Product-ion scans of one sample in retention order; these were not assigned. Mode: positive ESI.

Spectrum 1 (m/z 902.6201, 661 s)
117.0909 4
177.1178 4
186.1269 4
206.1422 3
215.1464 4
389.2469 4
447.2900 5
505.3356 5
563.3759 5
621.4154 4
679.4547 3
680.4680 3
737.5033 5
902.6216 100

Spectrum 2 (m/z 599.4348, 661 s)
155.1409 5
283.0931 14
297.2007 3
299.2200 6
313.2730 3
319.1892 6
321.2054 9
321.2410 3
337.1054 11
340.2972 4
365.1066 3
405.2988 4
407.3129 5
489.3986 16
490.3955 4
511.3810 7
525.3564 3
558.0220 5
596.3839 4
599.4265 100

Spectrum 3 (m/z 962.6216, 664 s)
307.2611 17
309.2809 22
337.1100 6
365.1056 10
962.6146 100

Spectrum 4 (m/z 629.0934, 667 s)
313.2821 4
315.1160 4
327.2536 7
328.2538 4
365.1048 7
366.1395 6
438.2855 6
447.2953 6
585.5388 4
629.0938 100

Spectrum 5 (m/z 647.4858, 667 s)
263.1628 6
293.2113 9
321.2421 18
327.2470 9
328.2626 5
337.1042 96
338.1132 11
355.2847 6
356.2935 3
365.1054 6
447.3087 8
475.3365 4
537.4529 3
559.4346 10
560.4341 5
645.4716 19
647.4852 100

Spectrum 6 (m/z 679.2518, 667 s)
337.1039 47
338.1056 9
339.2476 4
365.1370 100
366.1402 25
367.1395 4
677.4016 6
677.4834 8

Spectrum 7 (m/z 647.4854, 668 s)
293.2059 12
295.2263 3
321.2406 11
322.2502 4
327.2534 9
337.1043 80
338.1112 11
355.2832 7
365.1049 7
419.2769 7
421.2914 3
447.3063 3
531.4163 3
537.4478 3
538.4555 3
559.4321 12
560.4379 5
561.4474 5
628.7482 3
645.4846 8
647.4845 100

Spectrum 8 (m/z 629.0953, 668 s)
190.9036 2
233.1751 2
315.1226 8
327.2583 2
337.1077 3
351.2261 3
355.2861 6
365.1026 7
366.1126 3
366.1433 4
380.2437 3
381.3075 3
382.3063 3
409.7644 3
496.3280 4
505.3319 3
521.4596 4
522.4683 3
629.0936 100

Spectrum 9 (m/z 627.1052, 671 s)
117.0937 5
175.1334 11
186.1220 6
244.1684 6
283.0908 9
315.1235 11
327.2534 7
355.2838 12
365.1106 8
365.1430 11
389.2496 18
409.2630 8
438.2896 22
447.2963 18
467.3128 11
479.9919 6
496.3308 6
505.3346 8
525.3464 7
563.3760 8
621.4128 6
621.4527 7
623.0313 13
624.0339 100
624.3859 6
625.0351 10
625.2749 6
625.3893 6

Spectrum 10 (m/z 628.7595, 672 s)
117.0918 2
315.1207 4
327.2499 3
353.2669 2
355.2882 2
365.1159 4
371.2401 2
380.2466 2
389.2522 3
409.2725 2
409.3344 2
409.7574 2
438.2885 3
447.2915 5
467.3076 4
505.3061 2
505.3373 3
563.3696 2
628.7586 100

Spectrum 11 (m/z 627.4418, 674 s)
117.0906 22
157.1151 11
175.1389 14
233.1786 11
283.0966 14
331.2132 11
355.2784 14
365.1339 25
389.2507 18
409.7614 18
417.2480 12
447.2947 12
505.3447 20
542.0130 17
612.7488 14
621.4180 15
624.0348 100
624.3763 18
625.0400 29

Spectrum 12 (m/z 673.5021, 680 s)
291.1985 7
319.2228 23
320.2256 7
337.1086 4
355.2861 9
356.2960 4
365.1437 6
445.2926 4
447.3164 5
549.4165 7
565.4751 4
585.4447 12
586.4515 10
669.9251 5
670.4598 7
673.5016 100

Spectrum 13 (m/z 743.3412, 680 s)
236.2356 3
263.2361 2
271.1930 4
293.1726 2
431.3085 2
465.3984 6
487.3722 3
575.4290 100
576.4338 36
577.4398 10
599.5052 17
600.5067 9
601.5086 4
741.5236 3

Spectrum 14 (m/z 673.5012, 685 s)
291.1922 21
319.2256 6
337.1082 4
365.1353 9
383.3138 5
410.4751 5
417.2614 6
535.4283 26
536.4365 9
585.4510 7
586.4593 5
648.1123 4
648.7783 7
670.4304 3
671.4801 4
673.5031 100

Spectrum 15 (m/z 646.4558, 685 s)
117.0928 23
135.0042 21
155.1427 10
186.1238 14
264.2748 14
313.2065 11
331.2084 14
337.1068 100
351.2220 12
355.2820 12
365.1036 16
365.2324 12
371.2427 11
380.7484 10
389.2515 18
447.2955 43
452.2880 10
475.2905 12
493.4214 14
494.4275 15
496.8318 16
505.3448 14
515.4072 11
561.4482 10
563.3760 17
583.3920 15
621.4170 14
632.4224 14

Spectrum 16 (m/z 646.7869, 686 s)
175.1330 7
215.1463 10
313.1982 6
331.2068 6
337.1065 100
338.1074 7
380.2437 6
381.2952 6
383.3136 6
409.2682 9
438.2889 8
438.8018 13
447.2958 18
467.3066 9
493.4324 8
505.3367 15
515.4143 7
563.3734 9
621.4117 9
632.4144 9

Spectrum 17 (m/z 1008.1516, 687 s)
133.0837 3
283.2627 2
309.2803 33
310.2822 7
525.2929 3
920.0954 5
921.1022 3
928.6059 4
929.1049 7
929.5915 3
972.6300 3
986.1380 2
1005.1713 3
1005.6750 4
1008.1481 100

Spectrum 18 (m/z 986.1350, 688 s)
133.0872 3
309.2803 28
310.2837 5
311.2836 2
365.1067 2
525.2898 2
898.0997 3
898.5778 5
906.5859 3
907.0943 5
907.5880 3
919.5967 2
951.1022 3
963.6221 1
983.1523 2
983.6651 2
984.1609 2
986.1375 100

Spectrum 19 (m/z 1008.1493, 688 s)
133.0894 2
177.1099 2
309.2794 33
310.2810 8
365.1035 3
525.2997 2
569.3184 2
919.5984 4
920.0986 10
920.5959 8
921.1085 3
928.6039 4
929.0970 6
929.6042 2
930.0903 2
941.6005 3
942.1262 2
942.6155 4
972.6028 2
973.1235 2
1005.1874 2
1005.6837 4
1006.1627 2
1008.1509 100

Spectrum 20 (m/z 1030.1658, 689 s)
309.2795 27
310.2828 5
311.2884 4
365.1103 4
525.3810 3
920.1031 3
941.6095 6
942.1071 18
942.6110 18
943.1223 6
950.6061 11
951.1162 8
951.6202 7
963.6194 7
964.0597 3
964.1149 7
964.6108 3
965.1312 2
986.1312 3
995.1229 3
1007.6520 3
1027.1874 4
1027.6941 6
1030.1642 100

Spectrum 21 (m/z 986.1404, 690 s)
133.0868 2
265.2536 2
309.2790 31
310.2838 5
365.1029 2
481.2762 2
587.4623 2
897.5892 2
898.0834 8
898.5912 5
899.0798 2
906.5878 7
907.0850 5
907.5925 2
919.5901 4
920.0997 4
920.6027 1
950.6196 2
963.6228 2
983.1512 2
983.6483 4
984.1512 2
986.1367 100

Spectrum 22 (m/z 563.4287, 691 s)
155.1437 5
209.1127 7
282.2855 5
285.2085 7
299.2276 8
321.2034 9
337.1018 7
355.2890 6
369.3001 9
453.3976 25
454.3963 7
475.3830 5
560.5146 6
561.3289 21
561.4440 5
563.4299 100

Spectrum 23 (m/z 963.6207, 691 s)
265.2534 2
309.2786 25
310.2842 12
365.1125 2
437.2336 2
525.2924 2
875.5616 5
876.0748 7
876.5745 7
877.0701 3
884.5599 2
884.6021 2
885.0768 3
897.5860 4
898.0735 3
898.1220 3
919.5957 2
920.1008 2
928.5961 3
929.5969 2
941.6016 2
952.6277 2
959.6350 22
960.1375 34
960.6490 40
960.9975 2
961.1616 34
961.6675 22
963.6219 100

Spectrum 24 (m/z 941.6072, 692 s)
133.0843 3
177.1121 2
309.2794 31
310.2860 4
311.2848 2
365.0986 2
853.5759 2
854.0671 3
854.5771 2
863.0659 4
875.5728 3
897.5551 2
906.5925 3
941.6110 100

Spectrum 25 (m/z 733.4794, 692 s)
285.2068 5
307.2643 5
309.2786 11
365.1080 6
369.2975 5
421.2344 5
453.3987 6
475.3766 7
563.4297 100
564.4290 40
565.4403 6
566.4450 4
733.4797 63

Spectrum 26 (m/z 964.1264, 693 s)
133.0873 4
309.2802 20
310.2835 8
365.1013 3
525.2795 3
875.5784 3
876.0742 8
876.5657 7
877.0621 3
884.5670 2
885.0700 6
885.5829 2
897.5893 7
898.0712 4
920.0906 2
941.6259 3
960.1403 19
960.6581 30
961.1570 25
961.6677 15
962.1591 7
964.1250 100

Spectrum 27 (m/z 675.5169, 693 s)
283.0932 4
293.2074 10
321.2381 5
337.1068 27
338.1082 4
355.2788 4
365.1373 39
366.1429 9
367.1392 3
383.3169 5
419.2845 3
559.4330 5
560.4337 4
672.6203 6
673.5065 26
675.5180 100

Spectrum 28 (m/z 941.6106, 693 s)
158.9636 2
309.2803 26
310.2823 4
335.2943 3
481.2635 2
569.3218 2
853.5579 5
854.0539 4
854.5674 4
855.0550 2
862.5597 3
875.5734 3
876.0829 3
939.1181 2
941.6118 100

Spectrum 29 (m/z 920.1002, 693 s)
133.0836 2
265.2531 3
309.2785 23
310.2774 4
365.1195 2
587.4714 2
613.4221 2
840.5330 2
840.5831 2
841.0628 2
853.5661 3
854.0469 3
875.5719 2
876.5739 3
885.0718 3
916.7123 4
920.0986 100

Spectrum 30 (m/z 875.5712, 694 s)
133.0877 4
265.2528 4
309.2807 29
310.2881 5
337.1012 6
365.1041 5
589.4462 3
808.4860 6
809.4874 3
872.5676 9
873.0786 11
873.5871 8
875.5684 100

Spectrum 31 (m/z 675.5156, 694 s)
293.2068 14
294.2160 2
295.2228 2
321.2403 9
322.2429 2
323.2545 2
337.1063 14
338.1122 2
355.2886 4
356.2782 2
365.1371 31
366.1377 4
383.3178 5
405.2982 2
447.3083 6
448.3095 2
449.3179 2
559.4419 6
587.4671 9
588.4656 2
589.4833 4
673.5029 17
675.5173 100

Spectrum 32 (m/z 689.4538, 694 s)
307.2663 6
309.2798 10
310.2849 4
319.2227 6
365.1191 5
599.4613 5
601.4756 4
686.1124 5
686.3934 4
686.4490 13
687.4500 5
687.5160 33
689.4526 100

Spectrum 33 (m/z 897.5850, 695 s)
265.2480 3
309.2789 31
310.2847 3
365.1055 3
818.5573 2
897.5828 100

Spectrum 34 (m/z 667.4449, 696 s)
309.2815 3
311.2996 3
355.2832 4
365.1047 3
365.1445 3
383.3257 2
397.2939 3
410.4760 3
475.2946 3
565.4847 3
664.5174 4
667.4431 100

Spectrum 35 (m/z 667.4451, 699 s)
271.2279 3
355.2857 3
365.1139 2
383.3163 4
389.2558 2
409.2682 4
438.2872 4
438.7921 5
452.2880 3
467.3132 2
467.8173 3
475.2875 4
505.3425 2
533.3221 2
554.3676 3
563.3716 3
583.4025 3
591.3713 4
621.4177 3
651.4442 4
651.7603 4
652.1029 3
667.4507 100

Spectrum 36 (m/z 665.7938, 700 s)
115.0785 62
157.1187 36
309.2791 35
365.1048 68
380.2493 44
383.3116 49
389.2492 65
409.2690 50
438.2806 42
447.2883 100
475.2857 35
505.3311 34
533.3314 58
563.3766 45
649.4054 35
651.7694 69
662.5123 49
663.4781 36
663.5092 51

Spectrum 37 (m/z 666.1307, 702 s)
157.1247 53
342.2234 38
365.1047 61
365.2256 35
380.2425 43
389.2495 70
409.2646 56
417.2422 38
438.2915 100
447.2942 57
467.3015 73
475.2811 40
496.3279 50
496.8343 35
525.3535 36
533.3284 73
563.3835 50
649.4200 39
651.7498 48
664.5724 50

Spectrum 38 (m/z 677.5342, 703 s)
265.1779 3
293.2128 8
295.2247 5
321.2387 10
323.2535 3
337.1068 13
355.2797 6
365.1373 39
366.1418 5
383.3177 4
409.3362 2
411.3529 2
419.2769 4
420.2871 2
447.3086 5
449.3197 2
565.4784 3
567.5048 3
587.4756 6
588.4672 4
589.4765 5
675.5176 100
677.5322 78

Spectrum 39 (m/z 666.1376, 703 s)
87.0460 42
175.1368 33
255.1518 39
331.2081 33
351.2306 52
371.7415 32
380.2476 65
389.2501 35
409.2647 62
409.7761 35
438.2916 49
447.2921 63
467.3120 34
467.8251 43
487.8192 35
495.2579 41
496.3310 66
496.8344 70
505.3349 37
563.3827 56
621.4166 70
651.7670 52
652.1097 33
664.5677 100

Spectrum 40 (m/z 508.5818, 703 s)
506.5667 6
508.5830 100

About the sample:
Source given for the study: food metagenome
MS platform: maXis
Sample: material: food; method: C18 reverse phase, positive ESI, maXis Impact HD; extract: ethanol-water
Project: GFOP - Food - Plate1-26;28
